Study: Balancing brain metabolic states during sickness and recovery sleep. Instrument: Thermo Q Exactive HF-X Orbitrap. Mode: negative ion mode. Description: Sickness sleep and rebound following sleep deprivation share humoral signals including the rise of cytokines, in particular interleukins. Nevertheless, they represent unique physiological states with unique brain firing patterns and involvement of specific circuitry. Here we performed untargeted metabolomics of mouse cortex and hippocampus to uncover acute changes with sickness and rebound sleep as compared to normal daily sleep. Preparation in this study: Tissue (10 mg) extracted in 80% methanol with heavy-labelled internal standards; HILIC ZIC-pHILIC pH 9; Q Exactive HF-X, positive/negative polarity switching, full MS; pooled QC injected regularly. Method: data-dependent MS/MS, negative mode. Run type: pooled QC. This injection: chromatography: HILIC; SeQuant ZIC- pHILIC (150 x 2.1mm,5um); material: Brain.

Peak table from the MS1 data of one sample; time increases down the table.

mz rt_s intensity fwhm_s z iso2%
611.778 953 9.4e5 6 1 -
578.792 953 4.8e5 5 - -
146.966 953 4.6e5 12 - -
218.920 954 3.1e6 11 - -
426.849 954 3.1e6 15 1 -
664.760 954 1.0e6 12 - -
631.774 954 7.3e5 8 - -
717.743 954 5.7e5 9 - -
393.863 954 3.1e6 15 - -
340.881 954 1.9e6 16 - -
552.810 954 1.0e6 13 - -
770.725 954 6.1e5 8 - -
446.846 955 2.5e6 15 - -
605.793 955 9.8e5 13 - -
638.779 956 1.6e6 13 - -
532.814 956 6.5e5 13 - -
320.885 957 1.3e6 16 - -
711.757 957 7.8e5 12 - -
206.950 958 5.9e6 5 - -
738.758 958 1.1e6 9 - -
700.762 958 6.5e5 9 - -
627.788 958 5.5e5 13 - -
162.956 958 5.3e5 6 - -
749.414 958 4.7e5 9 - -
612.797 959 3.7e6 11 1 -
78.959 959 3.0e6 12 - -
479.832 959 2.5e6 14 - -
559.814 959 1.9e6 9 - -
718.762 959 1.9e6 8 - -
665.779 959 1.9e6 9 - -
658.775 959 1.1e6 12 - -
499.828 959 1.0e6 14 - -
744.743 959 7.5e5 11 - -
665.440 959 7.1e5 9 - -
246.942 959 5.7e5 9 - -
683.440 959 5.6e5 7 - -
791.740 959 5.6e5 9 - -
754.084 959 5.4e5 7 - -
190.955 959 5.4e5 9 - -
736.083 959 5.3e5 9 - -
630.118 959 5.0e5 8 - -
678.771 959 4.9e5 10 - -
820.057 959 4.6e5 6 - -
80.012 960 4.0e6 13 - -
236.931 960 3.4e6 22 - -
579.811 960 1.8e6 10 - -
145.983 960 1.6e6 12 - -
824.727 960 1.6e6 8 1 -
632.793 960 1.5e6 8 1 -
691.761 960 1.3e6 12 1 -
521.823 960 1.1e6 14 - -
314.900 960 8.1e5 11 - -
797.726 960 7.1e5 10 - -
764.739 960 5.9e5 11 - -
356.904 960 5.9e5 10 - -
771.405 960 5.9e5 9 3 -
368.384 960 5.6e5 12 - -
654.788 960 5.5e5 7 - -
642.779 960 4.6e5 16 - -
91.022 960 5.7e6 44 - -
440.860 960 5.1e6 12 1 -
115.076 960 5.1e6 21 - -
143.108 960 3.5e6 20 - -
506.832 960 3.2e6 10 1 -
312.914 960 3.1e6 10 - -
129.092 960 2.8e6 8 - -
272.922 960 2.5e6 10 - -
585.796 960 1.7e6 13 - -
685.775 960 1.6e6 9 1 -
546.825 960 1.2e6 12 - -
536.814 960 1.2e6 16 - -
287.899 960 8.1e5 16 - -
401.369 960 6.8e5 11 - -
484.850 960 6.6e5 12 - -
643.449 960 5.9e5 7 - -
930.691 960 5.4e5 9 - -
94.981 961 4.7e6 13 - -
218.920 961 4.4e6 13 - -
87.045 961 3.6e6 25 - -
94.991 961 2.5e6 8 - -
202.953 961 1.0e6 10 - -
348.387 961 7.1e5 11 2 -
453.850 961 7.1e5 11 - -
526.828 961 6.4e5 11 - -
342.895 961 6.1e5 20 - -
298.905 962 1.8e6 21 - -
124.001 963 9.3e5 15 - -
145.979 963 5.9e5 16 - -
244.906 964 4.3e6 4 - -
280.921 964 1.1e6 21 - -
620.784 964 7.4e5 7 - -
673.766 964 6.4e5 5 - -
693.763 964 5.7e5 5 - -
587.798 964 5.7e5 6 - -
567.801 964 5.4e5 5 - -
640.780 964 5.0e5 7 - -
646.765 964 4.8e5 5 - -
375.869 965 1.5e6 6 - -
355.873 965 1.4e6 7 - -
401.850 965 1.1e6 4 - -
593.783 965 5.0e5 6 - -
178.934 965 3.1e6 4 - -
408.855 965 2.1e6 6 - -
456.834 965 1.3e6 7 - -
434.836 965 8.8e5 6 - -
454.833 965 6.8e5 5 - -
487.819 965 6.7e5 7 - -
381.854 965 6.0e5 6 - -
156.952 965 5.5e5 4 - -
416.842 966 4.0e6 6 - -
350.870 966 3.6e6 7 1 8
628.771 966 9.0e5 6 - -
522.806 966 8.5e5 5 - -
442.823 966 5.2e5 5 - -
486.815 966 5.0e5 6 - -
495.806 966 4.9e5 4 - -
310.877 967 4.7e6 7 1 6
424.829 967 7.4e5 4 - -
538.780 967 6.6e5 5 - -
380.851 967 6.5e5 5 - -
363.860 967 6.4e5 4 - -
409.837 967 5.9e5 4 - -
446.823 967 5.7e5 6 - -
94.980 968 4.7e6 4 - -
178.934 968 4.4e6 4 - -
93.034 968 4.2e6 5 - -
72.970 968 2.8e6 3 - -
432.816 968 2.0e6 5 - -
472.808 968 8.3e5 4 - -
340.858 968 6.3e5 6 - -
288.895 968 5.4e5 7 - -
450.810 968 4.9e5 3 - -
139.975 969 5.0e6 3 - -
260.880 969 4.8e6 3 1 14
101.061 969 4.5e6 9 - -
326.851 969 3.3e6 5 - -
366.844 969 2.1e6 4 - -
274.887 969 1.6e6 6 - -
198.905 969 1.4e6 3 - -
154.915 969 1.0e6 3 - -
488.782 969 6.1e5 4 - -
161.957 969 5.6e5 9 - -
396.825 969 5.2e5 4 1 -
554.754 969 5.0e5 4 - -
448.790 970 1.5e6 4 - -
328.849 970 4.8e5 6 - -
342.825 971 2.9e6 6 - -
200.942 971 2.1e6 9 - -
382.818 971 1.7e6 4 - -
234.894 971 1.6e6 9 - -
464.763 971 1.1e6 5 - -
304.869 971 5.9e5 7 - -
244.932 971 5.8e5 9 - -
504.756 971 4.8e5 4 - -
89.024 971 1.5e6 24 - -
398.792 971 1.5e6 6 - -
290.861 971 1.1e6 9 - -
296.895 971 5.7e5 8 - -
344.823 971 5.6e5 5 - -
480.738 972 1.1e6 5 - -
194.908 972 9.3e5 7 - -
372.806 972 5.6e5 7 - -
536.704 972 4.7e5 5 - -
276.853 973 5.6e6 8 1 19
358.799 973 3.7e6 8 1 24
414.766 973 1.8e6 9 - -
320.843 973 1.4e6 8 - -
496.712 973 1.4e6 9 - -
416.764 973 6.0e5 9 - -
101.061 974 4.7e6 6 - -
498.709 974 5.3e5 9 - -
420.800 974 4.6e5 8 - -
115.076 975 5.3e6 7 - -
105.056 975 6.6e5 529 - -
93.034 976 4.3e6 20 - -
84.009 976 1.7e6 3 - -
121.029 977 4.7e6 12 - -
138.019 977 4.1e6 9 - -
129.092 977 2.7e6 21 - -
119.001 977 6.8e5 12 - -
183.965 977 6.7e5 14 - -
210.882 977 6.1e5 10 - -
240.857 977 6.1e5 10 - -
116.949 977 5.3e5 9 - -
218.914 977 4.7e5 12 - -
260.905 977 5.5e6 11 1 13
336.817 977 5.5e6 11 1 28
216.916 977 2.8e6 13 - -
298.861 977 1.9e6 11 1 24
350.825 977 1.2e6 20 - -
172.926 977 9.5e5 11 - -
254.872 977 9.2e5 11 - -
398.818 977 8.9e5 11 - -
74.968 977 8.7e5 14 - -
536.730 977 5.3e5 10 - -
360.862 977 5.1e5 10 - -
374.773 978 6.0e6 11 - -
250.868 978 3.3e6 21 - -
430.739 978 3.1e6 10 1 38
376.771 978 2.1e6 11 - -
436.773 978 1.7e6 10 - -
84.009 978 1.6e6 6 - -
177.931 978 1.6e6 10 - -
141.973 978 9.9e5 14 - -
474.729 978 8.4e5 11 - -
438.771 978 5.6e5 13 - -
568.652 978 4.9e5 11 - -
252.866 978 4.8e5 21 - -
160.945 978 4.7e5 12 - -
94.980 979 5.0e6 11 - -
101.061 979 4.8e6 4 - -
78.959 979 3.0e6 17 - -
512.685 979 2.2e6 11 1 49
162.953 979 8.1e5 15 - -
612.642 979 6.2e5 10 - -
450.781 979 4.9e5 18 - -
116.928 980 1.9e6 10 - -
306.835 980 1.8e6 20 - -
312.869 980 1.7e6 21 - -
526.693 980 6.5e5 14 - -
650.598 980 5.7e5 9 - -
143.108 981 3.4e6 18 - -
388.780 981 1.1e6 19 - -
138.020 982 4.1e6 12 - -
488.737 982 4.7e5 16 - -
115.076 984 5.0e6 8 - -
116.928 984 2.3e6 4 - -
87.045 985 3.5e6 19 - -
174.952 985 5.1e5 20 - -
564.649 985 4.8e5 15 - -
84.009 986 1.8e6 12 - -
94.981 987 5.0e6 8 - -
101.061 987 4.8e6 9 - -
143.108 987 3.3e6 6 - -
444.747 987 6.3e5 16 - -
89.024 988 1.5e6 38 - -
174.960 988 5.6e5 9 - -
540.700 988 5.2e5 7 1 35
115.040 988 9.3e5 3 - -
502.744 989 9.4e5 8 1 28
112.051 989 6.2e5 233 - -
464.788 990 1.4e6 9 1 20
290.861 990 7.2e5 11 - -
174.953 990 6.4e5 10 - -
116.928 991 3.9e6 11 - -
426.832 991 1.5e6 10 - -
174.952 991 7.2e5 10 - -
486.770 991 4.8e5 8 - -
143.108 993 3.2e6 6 - -
196.938 993 2.6e6 5 - -
91.022 994 5.3e6 7 - -
87.045 994 3.6e6 4 - -
448.814 994 9.1e5 10 - -
174.974 994 6.8e5 6 - -
93.034 995 4.1e6 8 - -
138.020 995 4.0e6 6 - -
78.959 995 3.2e6 17 - -
388.876 995 1.7e6 22 - -
234.894 995 7.6e5 18 - -
602.797 995 7.4e5 10 - -
115.076 995 5.2e6 7 - -
93.001 996 8.2e5 3 - -
174.938 996 5.9e5 13 - -
101.061 997 4.8e6 8 - -
84.009 997 1.7e6 8 - -
564.841 997 1.4e6 32 1 8
410.858 997 1.1e6 17 - -
157.123 998 4.6e6 21 - -
143.108 998 3.4e6 9 - -
73.029 998 2.2e6 50 - -
171.139 998 1.6e6 18 - -
115.076 999 5.4e6 9 - -
121.029 999 4.5e6 11 - -
94.981 999 4.5e6 6 - -
93.034 999 4.4e6 12 - -
94.990 999 2.7e6 6 - -
115.040 999 1.0e6 24 - -
174.952 999 1.0e6 21 - -
586.823 999 7.8e5 24 - -
174.938 999 5.6e5 3 - -
116.928 1000 4.3e6 5 - -
196.938 1000 3.9e6 8 - -
160.949 1000 1.2e6 9 - -
394.884 1001 4.8e5 34 - -
73.029 1002 2.2e6 6 - -
94.981 1003 5.0e6 19 - -
116.928 1003 4.0e6 5 - -
196.938 1003 3.9e6 10 - -
78.959 1003 3.2e6 5 - -
129.092 1003 2.6e6 22 - -
121.029 1005 4.4e6 4 - -
176.961 1005 1.4e6 18 - -
138.019 1006 4.3e6 15 - -
84.009 1006 1.9e6 7 - -
91.022 1007 5.4e6 9 - -
101.061 1007 4.8e6 13 - -
143.108 1007 3.3e6 3 - -
121.029 1008 4.3e6 7 - -
73.029 1008 2.2e6 4 - -
174.937 1009 6.1e5 14 - -
101.061 1011 4.5e6 3 - -
174.975 1012 6.7e5 6 - -
91.022 1013 5.0e6 6 - -
724.832 1013 5.5e5 119 - -
372.902 1013 2.1e6 128 - -
548.867 1013 1.8e6 143 - -
171.139 1013 1.4e6 8 - -
101.061 1014 4.5e6 3 - -
96.970 1014 1.1e6 22 - -
115.076 1015 5.3e6 6 - -
143.108 1015 3.4e6 8 - -
138.020 1016 4.1e6 5 - -
87.045 1016 3.5e6 9 - -
73.029 1016 2.3e6 8 - -
116.928 1018 4.1e6 17 - -
174.952 1018 9.7e5 22 - -
143.108 1019 3.4e6 4 - -
78.959 1019 3.4e6 26 - -
219.175 1019 2.5e6 9 - -
138.020 1020 4.2e6 8 - -
128.035 1020 1.3e6 94 - -
174.938 1020 7.3e5 6 - -
143.108 1022 3.3e6 11 - -
84.009 1022 1.7e6 6 - -
196.938 1023 3.5e6 11 - -
94.990 1023 2.9e6 24 - -
73.029 1023 2.3e6 6 - -
94.980 1024 4.9e6 5 - -
121.029 1025 4.5e6 7 - -
87.045 1025 3.6e6 10 - -
115.040 1025 1.0e6 12 - -
94.990 1026 2.8e6 3 1 -
73.029 1026 2.1e6 4 - -
116.928 1028 4.1e6 5 - -
171.139 1028 1.6e6 11 - -
94.990 1029 2.8e6 5 - -
129.092 1029 2.8e6 15 - -
89.024 1030 1.3e6 19 - -
115.040 1030 1.0e6 22 - -
115.076 1031 5.4e6 14 - -
174.953 1031 8.4e5 10 - -
121.029 1031 4.3e6 15 - -
157.123 1031 4.3e6 39 - -
174.937 1032 7.0e5 3 - -
143.108 1033 3.3e6 8 - -
73.029 1033 2.1e6 8 - -
151.040 1033 8.0e5 236 - -
174.961 1034 9.4e5 58 - -
101.061 1035 4.8e6 27 - -
87.045 1035 3.4e6 5 - -
174.975 1035 7.3e5 9 - -
216.925 1036 6.2e5 53 - -
94.980 1037 5.1e6 14 - -
196.938 1037 2.9e6 6 - -
174.939 1037 5.1e5 11 - -
84.009 1037 1.9e6 8 - -
116.928 1040 4.2e6 15 - -
87.045 1040 3.5e6 8 - -
196.938 1040 2.8e6 12 1 -
96.970 1040 1.0e6 4 - -
174.952 1040 1.0e6 15 - -
91.022 1041 5.3e6 10 - -
129.092 1041 2.5e6 5 - -
166.994 1041 1.5e6 10 - -
174.975 1041 7.6e5 9 - -
174.953 1042 1.1e6 5 - -
84.009 1043 1.9e6 17 - -
166.994 1044 1.3e6 8 - -
115.076 1045 5.2e6 6 - -
176.961 1045 1.5e6 44 - -
174.960 1045 7.7e5 9 1 -
175.960 1046 1.4e6 153 - -
89.024 1046 1.2e6 14 1 -
174.939 1046 7.0e5 4 - -
94.981 1047 4.8e6 10 - -
87.045 1047 3.4e6 5 - -
73.029 1047 2.1e6 11 - -
219.175 1048 2.6e6 29 - -
129.092 1048 2.6e6 12 - -
95.980 1048 4.9e5 163 - -
166.994 1049 1.3e6 6 - -
93.034 1049 4.3e6 16 - -
138.020 1049 4.2e6 9 - -
143.108 1049 3.3e6 5 - -
91.022 1050 5.2e6 4 - -
121.029 1050 4.2e6 11 - -
174.938 1050 7.4e5 22 - -
174.974 1051 5.9e5 6 - -
78.959 1052 3.1e6 7 - -
138.020 1053 4.2e6 5 - -
87.045 1053 3.5e6 6 - -
129.092 1053 2.6e6 7 - -
219.175 1053 2.5e6 3 - -
101.061 1055 4.7e6 9 - -
116.928 1055 4.0e6 14 - -
143.108 1055 3.4e6 9 - -
93.001 1055 8.9e5 27 - -
174.953 1055 8.7e5 8 - -
115.076 1055 5.1e6 10 - -
94.981 1056 4.6e6 9 - -
